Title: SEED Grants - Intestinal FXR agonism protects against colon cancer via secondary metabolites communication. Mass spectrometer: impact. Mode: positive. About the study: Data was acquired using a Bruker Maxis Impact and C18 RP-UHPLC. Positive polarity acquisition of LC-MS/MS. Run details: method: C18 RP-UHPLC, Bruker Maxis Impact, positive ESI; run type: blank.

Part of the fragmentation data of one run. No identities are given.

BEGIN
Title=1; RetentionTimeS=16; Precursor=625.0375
     mass abundance
-------------------
 287.9500        15
 289.9469        13
 331.9546        22
 351.9601        22
 352.9394        10
 393.9677        41
 413.9784        26
 415.9751        26
 455.9859        34
 456.9909        11
 475.9940        28
 477.9915        51
 540.0071       141
 541.0050        43
 558.0166        44
 559.0182        14
 622.0292       999
 623.0327       347
END

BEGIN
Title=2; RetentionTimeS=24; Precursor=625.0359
     mass abundance
-------------------
 287.9499        11
 289.9415        15
 331.9556        25
 351.9582        11
 393.9704        23
 413.9759        20
 415.9735        25
 455.9843        30
 457.9834        16
 475.9932        29
 477.9921        53
 478.9946        17
 540.0060       154
 541.0108        40
 558.0172        60
 559.0227        10
 622.0291       999
 623.0323       351
END

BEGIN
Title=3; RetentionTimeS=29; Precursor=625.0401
     mass abundance
-------------------
 269.9367        11
 289.9429        11
 331.9544        29
 393.9712        38
 413.9761        23
 415.9745        24
 455.9868        31
 457.9849        11
 475.9939        35
 476.9952        11
 477.9883        62
 478.9918        15
 540.0049       136
 541.0078        38
 558.0175        53
 559.0219        14
 622.0287       999
 623.0323       355
END

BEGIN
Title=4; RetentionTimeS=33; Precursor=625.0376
     mass abundance
-------------------
 269.9369        12
 289.9406        13
 331.9532        20
 351.9592        13
 393.9719        33
 413.9754        21
 415.9734        25
 455.9863        27
 475.9953        34
 477.9891        50
 478.9895        15
 540.0073       144
 541.0098        42
 542.0140        14
 558.0171        52
 559.0173        18
 622.0281       999
 623.0324       357
END

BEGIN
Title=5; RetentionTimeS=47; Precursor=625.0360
     mass abundance
-------------------
 331.9545        16
 351.9609        14
 373.9655        11
 393.9743        36
 413.9774        22
 415.9734        15
 455.9878        34
 475.9969        36
 477.9890        63
 478.9968        10
 540.0051       148
 541.0083        36
 558.0167        43
 559.0192        12
 622.0293       999
 623.0320       341
END

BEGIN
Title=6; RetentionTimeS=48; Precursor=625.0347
     mass abundance
-------------------
 289.9450        10
 331.9522        25
 351.9604        15
 393.9720        36
 413.9751        27
 415.9716        19
 455.9860        36
 475.9913        37
 477.9905        59
 478.9900        14
 540.0065       135
 541.0077        35
 558.0157        49
 622.0291       999
 623.0327       323
END

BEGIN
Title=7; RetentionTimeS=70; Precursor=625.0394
     mass abundance
-------------------
 269.9365        12
 291.9370        11
 331.9550        23
 351.9626        16
 393.9724        33
 413.9778        26
 415.9717        21
 455.9852        38
 457.9819        14
 475.9955        44
 477.9883        47
 478.9940        16
 540.0079       154
 541.0129        43
 558.0181        54
 559.0245        11
 622.0286       999
 623.0316       360
END

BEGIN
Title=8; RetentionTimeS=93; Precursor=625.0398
     mass abundance
-------------------
 204.9748        11
 289.9418        15
 331.9531        24
 351.9607        10
 371.9737        10
 393.9695        41
 413.9781        32
 415.9755        21
 455.9857        37
 475.9947        36
 477.9873        55
 478.9972        13
 540.0054       151
 541.0103        40
 558.0158        48
 559.0204        15
 622.0293       999
 623.0322       344
END

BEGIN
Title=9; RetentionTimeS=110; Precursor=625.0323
     mass abundance
-------------------
 269.9356        16
 290.9275        12
 309.9520        12
 331.9526        16
 351.9596        18
 393.9697        42
 413.9789        33
 415.9751        28
 455.9861        35
 457.9834        13
 475.9940        40
 477.9892        64
 540.0057       181
 541.0075        31
 558.0169        54
 559.0172        15
 622.0289       999
 623.0319       329
END

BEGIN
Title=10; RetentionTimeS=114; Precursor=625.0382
     mass abundance
-------------------
 125.9926        13
 245.9354        11
 269.9378        13
 289.9411        13
 331.9540        25
 393.9688        33
 413.9765        28
 415.9734        21
 455.9882        22
 475.9917        39
 476.9949        13
 477.9903        71
 540.0063       143
 541.0110        31
 558.0139        44
 559.0242        13
 622.0285       999
 623.0322       363
END

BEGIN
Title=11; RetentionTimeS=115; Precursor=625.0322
     mass abundance
-------------------
 289.9429        13
 290.9296        13
 331.9521        24
 351.9584        18
 393.9721        42
 413.9760        22
 415.9732        27
 455.9846        24
 457.9868        11
 475.9923        33
 477.9894        68
 478.9868        11
 540.0062       127
 541.0081        30
 558.0156        47
 559.0173        15
 622.0286       999
 623.0317       338
END

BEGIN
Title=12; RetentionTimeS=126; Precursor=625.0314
     mass abundance
-------------------
 287.9468        11
 331.9546        19
 351.9611        14
 393.9698        32
 413.9760        27
 415.9718        24
 455.9872        21
 457.9839        12
 475.9927        38
 477.9896        54
 478.9935        11
 540.0067       157
 541.0069        38
 558.0169        59
 559.0117        12
 622.0291       999
 623.0319       335
END

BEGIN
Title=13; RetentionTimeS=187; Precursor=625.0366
     mass abundance
-------------------
 289.9417        13
 290.9308        10
 292.9228        11
 331.9519        20
 351.9583        16
 393.9708        29
 413.9793        24
 415.9704        29
 455.9879        25
 457.9835        12
 475.9952        28
 477.9884        58
 540.0062       139
 541.0071        37
 558.0136        42
 559.0208        16
 622.0294       999
 623.0323       314
END

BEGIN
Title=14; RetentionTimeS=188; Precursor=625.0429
     mass abundance
-------------------
 289.9467        12
 331.9543        22
 333.9497        10
 351.9568        10
 393.9679        38
 413.9776        23
 415.9749        23
 455.9882        33
 475.9940        31
 477.9927        48
 478.9921        14
 540.0056       167
 541.0108        43
 558.0168        53
 622.0294       999
 623.0331       329
END

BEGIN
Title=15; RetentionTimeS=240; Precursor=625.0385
     mass abundance
-------------------
 245.9377        10
 289.9438        13
 331.9531        16
 351.9626        17
 393.9698        35
 413.9767        20
 415.9728        17
 455.9857        28
 475.9942        42
 477.9900        52
 478.9888        15
 540.0063       121
 541.0094        30
 558.0148        37
 559.0201        12
 622.0289       999
 623.0316       336
END

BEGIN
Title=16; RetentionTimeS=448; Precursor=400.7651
     mass abundance
-------------------
  86.0876       103
 115.9594       160
 115.9755        76
 117.9577       154
 125.0036        86
 133.9718       148
 148.9615        82
 184.0723       999
 189.0027        77
 229.9126        99
 237.9877        77
 245.9382        83
 264.2697       186
 274.0143       152
 296.2969       150
 297.2967       146
 336.9449        76
 395.9688        94
END

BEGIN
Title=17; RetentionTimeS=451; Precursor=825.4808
     mass abundance
-------------------
 102.0896        50
 104.1077        96
 184.0788        72
 303.9887        77
 305.9815       999
 306.9850       237
 362.2646        56
 524.5356        51
 540.4785        53
 577.5535        54
 625.7094        54
 639.6218        54
 649.4705        84
 652.6789        65
 708.5614        51
 788.7205        49
 807.5021        55
 825.4875       142
END

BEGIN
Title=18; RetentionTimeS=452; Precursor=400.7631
     mass abundance
-------------------
 102.0910       111
 115.9614        81
 117.9580       109
 125.0009       111
 131.9765        67
 133.9703       109
 151.9841        63
 168.0052        62
 184.0728       999
 185.0712        66
 222.0369        75
 256.0031       236
 264.2704       167
 272.9928        79
 274.0127       103
 294.1476        84
 296.2950       123
 373.9678       106
END

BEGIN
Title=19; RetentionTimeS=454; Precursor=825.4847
     mass abundance
-------------------
 102.0930        64
 136.0014        59
 146.9897        99
 206.0598        75
 246.9052        72
 303.9893        80
 305.9803       999
 306.9797       222
 330.8560        61
 371.7509        63
 410.2892        66
 502.4832       103
 601.1764        81
 622.0119        80
 648.4766       108
 817.1418        63
 822.4918        71
 825.4794       257
END

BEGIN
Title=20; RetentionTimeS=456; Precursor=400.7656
     mass abundance
-------------------
 115.9649        75
 117.9586        76
 125.0008       104
 133.9773       212
 135.9690        68
 149.9867        77
 184.0746       999
 185.0772        67
 185.9464        70
 215.0056        79
 231.9230        89
 234.0392       102
 240.0116        67
 256.0013       230
 262.2504        90
 264.2687        84
 274.0022        72
 355.9498        77
END

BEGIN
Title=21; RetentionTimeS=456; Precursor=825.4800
     mass abundance
-------------------
 184.0741        53
 206.0552       153
 246.9001        52
 247.9086        47
 263.1871        45
 274.0014        45
 288.9789        52
 303.9825        71
 305.9801       999
 306.9858       210
 307.9788        59
 488.2384        50
 502.4917        65
 515.6837        50
 648.4740       135
 749.6098        62
 767.4776        57
 825.4873       170
END

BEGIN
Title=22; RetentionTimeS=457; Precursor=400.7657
     mass abundance
-------------------
  91.0527        63
 115.9619       109
 117.9634        67
 125.0003        88
 133.9744       120
 149.9883        52
 167.0360        65
 170.0123        53
 184.0736       999
 185.0755        89
 196.9304        58
 247.9334       111
 256.0022       127
 258.0005        87
 264.2709        77
 272.9883        55
 273.0202        62
 274.9797        53
END

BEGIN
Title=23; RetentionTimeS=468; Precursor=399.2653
     mass abundance
-------------------
 115.9617       106
 117.9627       105
 133.9744       118
 149.9851        75
 163.0060        87
 184.0734       999
 233.8947        89
 242.0150        88
 256.0066       180
 258.0016       101
 262.0626        91
 264.2693       137
 272.9893       116
 287.9481       125
 293.9837        72
 296.2957       174
 355.2040        85
 362.2826        83
END

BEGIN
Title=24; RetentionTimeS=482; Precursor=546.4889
     mass abundance
-------------------
 109.1039       110
 177.0900        65
 184.0719        93
 193.1543        60
 195.0307        73
 236.0537        68
 255.0003        79
 286.9987        78
 322.8080        70
 367.3432        71
 378.7612        96
 387.7715       101
 411.0331        86
 435.0919        63
 510.4615       102
 528.4763       231
 529.4758       148
 546.4869       999
END

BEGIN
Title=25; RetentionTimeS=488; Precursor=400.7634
     mass abundance
-------------------
 115.9641       209
 117.9611       118
 133.9758       100
 148.9596       113
 151.9863       122
 168.0067        99
 184.0731       999
 185.0747        96
 213.9429       113
 222.0379       106
 255.9956       151
 258.0056        85
 264.2695        96
 274.0153       128
 275.0095       104
 296.2925       290
 373.9607       153
 375.9716        89
END

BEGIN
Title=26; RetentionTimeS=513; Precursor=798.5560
     mass abundance
-------------------
 145.0594        55
 169.9536        61
 184.0729       275
 190.8954        46
 204.1029        53
 224.1319        59
 227.1005        47
 264.2658        90
 283.9940        51
 288.1192        52
 308.2935        58
 327.3056        66
 444.3649        48
 523.2645        50
 536.5120        76
 538.5206       999
 539.5233       219
 540.5247        51
END

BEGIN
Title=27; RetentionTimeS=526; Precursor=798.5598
     mass abundance
-------------------
 184.0739       237
 193.8615        64
 264.2694       132
 266.2856        78
 279.0022        66
 296.8064        69
 310.1472        72
 323.2321        66
 324.2842        75
 341.9300        63
 518.4872        76
 520.5056       200
 523.2475        63
 538.1495        63
 538.5184       999
 538.6368        66
 539.5233       422
 540.5253       100
END

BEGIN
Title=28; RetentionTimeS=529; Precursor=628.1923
     mass abundance
-------------------
 167.0574       165
 223.0640       528
 225.0437       450
 281.0546       140
 285.0079       360
 287.0130       134
 299.0621       707
 300.0635       138
 302.0627        71
 303.0206       218
 355.0702       999
 356.0712       334
 357.0683       173
 358.0713        77
 359.0333       220
 371.1014       239
 373.0813       216
 375.0765        78
END

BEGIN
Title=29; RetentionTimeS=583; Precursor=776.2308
     mass abundance
-------------------
 167.0547       113
 223.0641       520
 225.0448       248
 281.0486       239
 285.0098       204
 299.0628       525
 300.0641       151
 303.0191       193
 341.0251       192
 355.0693       999
 356.0710       313
 357.0706       129
 359.0306       534
 371.1037       175
 373.0826       191
 429.0895       190
 431.0947       159
 445.1209       111
END

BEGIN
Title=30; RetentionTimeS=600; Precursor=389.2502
     mass abundance
-------------------
 131.9517        68
 174.8202        56
 184.8879       120
 209.8970        73
 228.9145        65
 242.0779        77
 331.1686        56
 387.2279       184
 387.2690       228
 389.2534       999
END

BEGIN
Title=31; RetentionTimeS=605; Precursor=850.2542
     mass abundance
-------------------
 167.0551        99
 223.0638       182
 225.0405       164
 281.0523       121
 285.0082       271
 297.0797       135
 299.0623       301
 300.0609        97
 355.0706       999
 356.0715       273
 357.0648       145
 359.0293       388
 360.0314       117
 371.0997       393
 372.0994       110
 373.0806       143
 429.0898       185
 430.0861       107
END

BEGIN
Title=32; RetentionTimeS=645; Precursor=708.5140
     mass abundance
-------------------
 184.0752        40
 378.8058        36
 439.2089       113
 495.2678       811
 496.2724       162
 497.2744        33
 551.2535        39
 551.3299       999
 551.4037        45
 552.3309       381
 553.3386       108
 607.3931       831
 608.3940       363
 609.3981        76
 663.4547       567
 664.4587       316
 665.4695        52
 705.2727        31
END

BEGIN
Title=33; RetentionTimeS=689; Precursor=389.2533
     mass abundance
-------------------
 163.1104        53
 184.9794        59
 244.0323        57
 249.0149        55
 275.1169        53
 275.1648        63
 387.2349       292
 387.2668       242
 389.2519       999
END

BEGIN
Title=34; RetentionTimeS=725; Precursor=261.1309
     mass abundance
-------------------
 161.0887        50
 162.0795        62
 164.1105        96
 174.0681        49
 175.1039        52
 176.0943        48
 178.0814        57
 178.1183        48
 179.0990        66
 186.1019        65
 188.0974        49
 201.1324        74
 202.1210        48
 203.0273        49
 203.1246        44
 243.1397        46
 261.1312       999
END

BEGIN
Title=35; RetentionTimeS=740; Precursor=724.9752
     mass abundance
-------------------
 562.0095        39
 582.0169        87
 602.0234        58
 637.9500        33
 661.9577        32
 663.9352        30
 681.9504        98
 683.9542       228
 684.9546        52
 685.9449       104
 701.9601       999
 702.9692       129
 703.9592       474
 704.9554        39
 711.9531       157
 712.9669        31
 713.9435        60
 724.9764        30
END

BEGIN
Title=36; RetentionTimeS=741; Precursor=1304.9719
     mass abundance
-------------------
 582.0132        16
 602.0283        20
 622.0263        17
 681.9529        33
 683.9521       204
 684.9651        26
 685.9472        83
 701.9607       999
 702.0499        26
 702.9648       147
 703.9603       431
 704.9634        37
 705.9501        13
 711.9551       112
 712.9601        15
 713.9559        47
 726.9571        11
1304.9734       153
END

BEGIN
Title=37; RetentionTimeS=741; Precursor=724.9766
     mass abundance
-------------------
 582.0191       103
 602.0397        41
 622.0274        26
 637.9474        28
 639.9523        20
 643.9946        22
 663.9427        46
 665.9348        23
 681.9577       128
 683.9510       219
 684.9505        35
 685.9416        62
 701.9611       999
 702.9586       115
 703.9604       376
 704.9667        83
 711.9611       153
 713.9571        55
END
